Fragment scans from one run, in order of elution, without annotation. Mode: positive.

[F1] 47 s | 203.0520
203.0544 | 100%; 128.0781 | 22%; 128.0255 | 20%; 184.0969 | 19%; 97.0625 | 18%; 172.1024 | 18%; 85.0273 | 18%; 185.1178 | 17%; 86.0570 | 17%; 142.0886 | 17%

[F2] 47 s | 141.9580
118.0459 | 100%; 125.0953 | 91%; 109.0288 | 66%; 111.0286 | 57%; 107.0912 | 54%; 85.0679 | 53%; 114.0954 | 52%; 131.9740 | 51%; 131.0415 | 48%; 126.9682 | 46%

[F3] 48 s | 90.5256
88.0229 | 100%; 81.5206 | 43%

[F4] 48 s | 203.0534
203.0545 | 100%; 101.0592 | 27%; 195.0707 | 24%; 183.0502 | 21%; 159.1184 | 20%; 118.0447 | 18%; 151.0774 | 18%; 157.1235 | 18%; 167.1055 | 18%; 156.1395 | 18%

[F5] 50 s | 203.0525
203.0497 | 100%; 185.0802 | 35%; 121.1012 | 28%; 141.0478 | 26%; 113.9658 | 25%; 139.1127 | 25%; 145.0485 | 25%; 97.0625 | 23%; 144.0837 | 23%; 100.0485 | 23%

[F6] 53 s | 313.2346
313.2353 | 100%; 109.1035 | 15%; 205.1634 | 15%; 309.8264 | 14%; 296.1891 | 13%; 220.1258 | 13%; 208.0696 | 13%; 181.0786 | 12%; 135.0821 | 12%; 181.9115 | 12%

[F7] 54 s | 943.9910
943.9864 | 100%; 943.9936 | 45%; 281.1028 | 23%; 411.0993 | 22%; 185.0406 | 20%; 380.9308 | 20%; 219.0329 | 19%; 296.1275 | 19%; 220.8579 | 18%; 620.3731 | 18%

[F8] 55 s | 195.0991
195.1009 | 100%; 84.9649 | 51%; 133.0473 | 48%; 153.9510 | 42%; 172.9911 | 42%; 154.9828 | 42%; 144.9585 | 39%; 152.9895 | 38%; 101.0593 | 36%; 113.0593 | 35%

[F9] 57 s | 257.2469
257.2453 | 100%; 167.0729 | 62%; 250.0781 | 52%; 174.0352 | 52%; 85.1024 | 50%; 99.0785 | 49%; 107.0883 | 49%; 175.0043 | 49%; 167.0688 | 48%; 181.0519 | 48%

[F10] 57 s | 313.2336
313.2339 | 100%; 180.0887 | 32%; 183.1006 | 31%; 211.1696 | 30%; 155.1066 | 29%; 277.1787 | 21%; 107.0842 | 20%; 252.9977 | 19%; 195.0375 | 17%; 245.2320 | 17%

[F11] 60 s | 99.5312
82.0132 | 100%; 97.0057 | 77%; 88.0211 | 66%

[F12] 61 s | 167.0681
167.0708 | 100%; 124.0905 | 84%; 100.0287 | 48%; 154.0389 | 48%; 157.0538 | 47%; 95.0382 | 45%; 125.9835 | 45%; 109.0297 | 44%; 126.0313 | 42%; 139.1138 | 42%

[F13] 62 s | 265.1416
265.1430 | 100%; 247.0880 | 45%; 249.1140 | 43%; 105.0674 | 31%; 200.0447 | 30%; 161.0933 | 29%; 142.9859 | 29%; 166.0871 | 29%; 231.1420 | 29%; 191.1096 | 28%

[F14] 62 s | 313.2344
313.2354 | 100%; 183.0978 | 17%; 91.0564 | 14%; 215.0091 | 14%; 115.0723 | 13%; 207.1046 | 12%; 211.0831 | 12%; 295.2288 | 12%; 182.0351 | 12%; 193.0604 | 12%

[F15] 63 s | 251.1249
99.0429 | 100%; 251.1280 | 83%; 211.1004 | 78%; 137.0278 | 74%; 123.1158 | 66%; 230.9480 | 64%; 140.0157 | 62%; 191.0656 | 62%; 232.9979 | 59%; 123.0827 | 58%

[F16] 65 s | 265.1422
265.1397 | 100%; 248.1151 | 36%; 253.0767 | 28%; 171.9850 | 27%; 145.1022 | 26%; 121.0990 | 25%; 186.0562 | 25%; 221.0441 | 25%; 207.0958 | 25%; 167.1056 | 24%

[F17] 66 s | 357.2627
357.2592 | 100%; 183.0967 | 53%; 201.1032 | 25%; 270.1195 | 23%; 129.0917 | 21%; 157.0547 | 21%; 150.0700 | 21%; 211.0512 | 20%; 291.0963 | 20%; 169.0567 | 20%

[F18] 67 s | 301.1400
301.1386 | 100%; 137.0584 | 89%; 183.1031 | 81%; 165.0254 | 62%; 155.1091 | 51%; 265.1469 | 43%; 185.0759 | 42%; 151.1093 | 41%; 102.0932 | 40%; 165.1276 | 40%

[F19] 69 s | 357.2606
355.2847 | 100%; 357.2607 | 97%; 183.0986 | 59%; 135.0821 | 28%; 231.0233 | 27%; 262.0642 | 26%; 308.1804 | 25%; 196.0994 | 25%; 233.0705 | 25%; 165.0815 | 24%

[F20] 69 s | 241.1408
241.1430 | 100%; 183.1003 | 62%; 163.1104 | 59%; 204.0572 | 44%; 86.1030 | 40%; 95.0885 | 39%; 195.1402 | 38%; 108.0904 | 38%; 145.0662 | 37%; 137.0229 | 35%

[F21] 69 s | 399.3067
399.3077 | 100%; 225.0761 | 39%; 268.1062 | 34%; 199.0671 | 27%; 239.0924 | 25%; 277.0013 | 24%; 267.1153 | 21%; 397.2392 | 21%; 123.0385 | 21%; 301.1502 | 21%

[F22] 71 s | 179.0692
143.1099 | 100%; 162.1369 | 47%; 151.0817 | 36%; 160.0602 | 35%; 128.0479 | 34%; 161.0931 | 32%; 137.0349 | 31%; 167.0670 | 31%; 168.0707 | 31%; 119.0534 | 30%

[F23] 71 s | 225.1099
225.1119 | 100%; 141.9590 | 41%; 207.1015 | 30%; 205.0781 | 23%; 181.1295 | 20%; 95.0479 | 19%; 121.0991 | 18%; 159.1335 | 17%; 155.1314 | 17%; 142.9620 | 17%

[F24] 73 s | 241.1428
241.1467 | 100%; 86.0588 | 52%; 183.0987 | 50%; 206.1557 | 46%; 219.0801 | 46%; 202.0601 | 45%; 218.9918 | 43%; 113.0741 | 42%; 202.0403 | 42%; 109.0994 | 40%

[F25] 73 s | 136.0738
136.0738 | 100%; 113.0467 | 60%; 125.0357 | 38%; 104.0307 | 35%; 89.0575 | 32%; 107.0821 | 11%

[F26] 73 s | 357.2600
357.2617 | 100%; 355.2858 | 95%; 183.1007 | 53%; 195.1375 | 39%; 130.0875 | 33%; 203.0617 | 33%; 163.0671 | 32%; 199.0617 | 29%; 127.1116 | 28%; 170.0353 | 28%

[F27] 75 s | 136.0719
136.0754 | 100%; 116.0274 | 31%; 103.0212 | 25%

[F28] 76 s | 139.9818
139.9818 | 100%; 116.9643 | 68%; 113.0930 | 67%; 98.9498 | 45%; 128.0591 | 43%; 93.0351 | 42%; 85.0620 | 41%; 138.0417 | 41%; 109.0409 | 40%; 97.0683 | 39%

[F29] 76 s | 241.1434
241.1406 | 100%; 183.0987 | 66%; 184.0305 | 56%; 215.0437 | 55%; 186.1238 | 54%; 161.1258 | 54%; 199.0418 | 53%; 170.9774 | 51%; 213.0195 | 50%; 185.0811 | 49%

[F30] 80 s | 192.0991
192.1009 | 100%; 160.0534 | 56%; 167.9768 | 43%; 144.0337 | 39%; 173.0818 | 32%; 168.9792 | 32%; 98.9539 | 30%; 121.9713 | 29%; 172.0555 | 28%; 169.9730 | 27%

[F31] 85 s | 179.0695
179.0682 | 100%; 136.1076 | 46%; 139.9897 | 45%; 143.1023 | 45%; 151.0408 | 41%; 95.0517 | 40%; 139.9615 | 39%; 161.0931 | 39%; 97.0664 | 38%; 125.1001 | 38%

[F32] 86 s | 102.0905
102.0913 | 100%; 88.0240 | 76%; 97.0282 | 42%; 79.0181 | 35%; 91.0287 | 22%

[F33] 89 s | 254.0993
254.1003 | 100%; 165.0943 | 56%; 99.0844 | 55%; 233.0645 | 55%; 121.0903 | 52%; 199.1710 | 51%; 181.0920 | 50%; 237.1155 | 49%; 172.0957 | 48%; 224.0692 | 48%

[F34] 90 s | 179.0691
179.0690 | 100%; 151.1118 | 80%; 161.0780 | 73%; 155.0497 | 62%; 146.0401 | 58%; 104.0368 | 56%; 139.9608 | 56%; 175.1095 | 53%; 97.0684 | 52%; 123.0462 | 52%

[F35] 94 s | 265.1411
265.1407 | 100%; 249.1421 | 75%; 109.0288 | 71%; 167.1083 | 70%; 136.0857 | 67%; 204.1096 | 64%; 247.0973 | 63%; 95.0905 | 60%; 148.1184 | 58%; 182.0726 | 58%

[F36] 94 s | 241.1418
241.1402 | 100%; 129.0533 | 74%; 183.0971 | 71%; 223.1342 | 63%; 171.1284 | 51%; 181.0894 | 49%; 85.0750 | 49%; 99.0449 | 48%; 119.0470 | 47%; 120.0404 | 47%

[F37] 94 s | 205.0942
146.0626 | 100%; 188.0695 | 95%; 144.0791 | 84%; 149.1023 | 55%; 101.9847 | 47%; 167.0749 | 47%; 86.0588 | 45%; 95.0828 | 45%; 100.0844 | 45%; 127.0399 | 45%

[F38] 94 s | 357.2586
183.0996 | 100%; 357.2624 | 75%; 355.2754 | 59%; 199.0556 | 43%; 125.0601 | 28%; 195.1029 | 27%; 293.2235 | 25%; 102.0851 | 25%; 181.0841 | 25%; 194.9432 | 25%

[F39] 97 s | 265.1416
265.1408 | 100%; 171.0863 | 52%; 209.1218 | 46%; 149.1058 | 31%; 164.0716 | 30%; 99.0389 | 29%; 180.0875 | 29%; 179.1044 | 28%; 173.0687 | 27%; 189.0537 | 27%

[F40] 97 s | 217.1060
217.1068 | 100%; 183.1015 | 66%; 95.0478 | 48%; 87.0409 | 41%; 197.0500 | 41%; 181.0884 | 39%; 141.0974 | 39%; 199.0924 | 35%; 125.0934 | 35%; 158.1619 | 35%

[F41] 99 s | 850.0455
808.0030 | 100%; 850.0377 | 34%; 809.0085 | 27%; 227.9246 | 24%; 464.5016 | 23%; 140.0674 | 20%; 543.9594 | 20%; 274.9835 | 19%; 342.9117 | 19%; 833.3297 | 19%

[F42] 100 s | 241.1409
241.1414 | 100%; 137.0998 | 69%; 183.1014 | 69%; 93.0773 | 65%; 95.0498 | 65%; 224.2062 | 59%; 111.0433 | 57%; 157.0862 | 56%; 118.0707 | 56%; 159.0859 | 55%

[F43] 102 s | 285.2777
285.2752 | 100%; 233.1524 | 67%; 124.0372 | 65%; 265.2599 | 59%; 177.1012 | 52%; 192.0779 | 52%; 199.1765 | 51%; 227.1238 | 50%; 143.0713 | 48%; 197.0890 | 48%

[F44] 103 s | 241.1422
241.1405 | 100%; 183.1024 | 66%; 183.0663 | 45%; 230.1117 | 44%; 183.1524 | 40%; 99.0428 | 39%; 179.1017 | 39%; 125.0712 | 38%; 165.1275 | 38%; 159.9671 | 37%

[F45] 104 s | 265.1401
265.1436 | 100%; 236.1002 | 37%; 217.9955 | 36%; 230.1569 | 36%; 244.0627 | 35%; 137.1277 | 33%; 180.0901 | 31%; 249.1576 | 30%; 153.0558 | 29%; 180.0154 | 29%

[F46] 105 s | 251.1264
251.1274 | 100%; 207.0900 | 23%; 175.1226 | 22%; 173.0765 | 21%; 172.0945 | 19%; 111.0475 | 18%; 136.0718 | 18%; 210.0587 | 18%; 138.0558 | 16%; 203.0135 | 16%

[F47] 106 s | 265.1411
265.1423 | 100%; 109.1035 | 38%; 223.0922 | 34%; 172.0920 | 31%; 125.0601 | 30%; 247.1284 | 30%; 237.1125 | 29%; 247.2410 | 28%; 248.1170 | 28%; 157.0588 | 27%

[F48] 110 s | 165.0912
143.9955 | 100%; 123.0814 | 86%; 149.0853 | 83%; 137.0602 | 82%; 121.0028 | 72%; 123.0429 | 71%; 124.0869 | 68%; 137.0975 | 68%; 125.9866 | 66%; 144.0456 | 63%

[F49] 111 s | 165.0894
125.9867 | 100%; 149.0295 | 70%; 153.0952 | 68%; 141.9761 | 63%; 137.0323 | 61%; 161.0603 | 61%; 148.0869 | 61%; 154.0511 | 60%; 139.0152 | 56%; 165.0914 | 55%

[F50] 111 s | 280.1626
149.0229 | 100%; 245.1541 | 28%; 205.0858 | 25%; 225.0493 | 24%; 121.0334 | 20%; 223.1358 | 20%; 211.9445 | 20%; 219.0712 | 19%; 238.9804 | 19%; 200.1261 | 18%

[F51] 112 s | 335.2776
333.2108 | 100%; 319.2650 | 79%; 92.0578 | 68%; 271.0123 | 58%; 280.1371 | 57%; 105.0755 | 56%; 133.0851 | 56%; 257.1125 | 56%; 179.0698 | 51%; 134.0927 | 50%

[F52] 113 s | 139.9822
139.9822 | 100%; 114.0890 | 50%; 97.0670 | 40%; 123.0782 | 40%; 99.0271 | 38%; 109.0392 | 36%; 110.0505 | 36%; 120.9766 | 33%; 116.9652 | 32%; 111.0810 | 31%

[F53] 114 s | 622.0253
622.0271 | 100%; 540.0057 | 34%; 383.0059 | 26%; 367.0983 | 26%; 325.0957 | 24%; 272.0475 | 23%; 307.1380 | 23%; 376.2005 | 23%; 268.9968 | 21%; 415.1079 | 21%

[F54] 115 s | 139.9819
139.9815 | 100%; 121.9724 | 30%; 113.9616 | 28%; 98.9558 | 27%; 95.0885 | 24%; 113.0424 | 18%; 97.0634 | 17%; 116.9658 | 16%; 95.0497 | 16%; 80.9454 | 15%

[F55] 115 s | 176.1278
158.0008 | 100%; 176.1263 | 88%; 141.0870 | 72%; 159.0995 | 72%; 78.9987 | 54%; 116.9830 | 52%; 142.9691 | 52%; 108.0222 | 50%; 126.9995 | 50%; 97.9675 | 50%

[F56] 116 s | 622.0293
622.0329 | 100%; 412.6524 | 39%; 135.0843 | 37%; 448.1307 | 35%; 490.2214 | 33%; 229.1024 | 32%; 263.1369 | 31%; 354.1492 | 31%; 195.0345 | 31%; 289.9473 | 31%

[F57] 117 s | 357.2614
357.2592 | 100%; 355.2839 | 92%; 183.0979 | 62%; 133.1022 | 41%; 184.1062 | 41%; 200.9564 | 41%; 153.0582 | 40%; 236.0603 | 38%; 278.1075 | 34%; 310.1693 | 34%

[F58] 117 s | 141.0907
141.0894 | 100%; 97.0662 | 62%; 121.9712 | 39%; 118.9666 | 37%; 130.0261 | 37%; 117.0338 | 36%; 95.0880 | 35%; 113.9658 | 35%; 131.9716 | 33%; 114.1021 | 31%

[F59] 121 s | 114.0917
114.0909 | 100%; 97.0664 | 7%

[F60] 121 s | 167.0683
167.0670 | 100%; 142.9904 | 40%; 88.0229 | 40%; 146.0327 | 38%; 127.0488 | 37%; 134.0282 | 35%; 136.0450 | 34%; 139.1253 | 34%; 144.0193 | 32%; 149.0250 | 32%

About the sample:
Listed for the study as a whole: Homo sapiens, environmental samples
Acquired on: maXis
Preparation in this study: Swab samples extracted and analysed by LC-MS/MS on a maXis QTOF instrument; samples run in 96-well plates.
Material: house floor surface
Study: Amazon skin and environmental samples
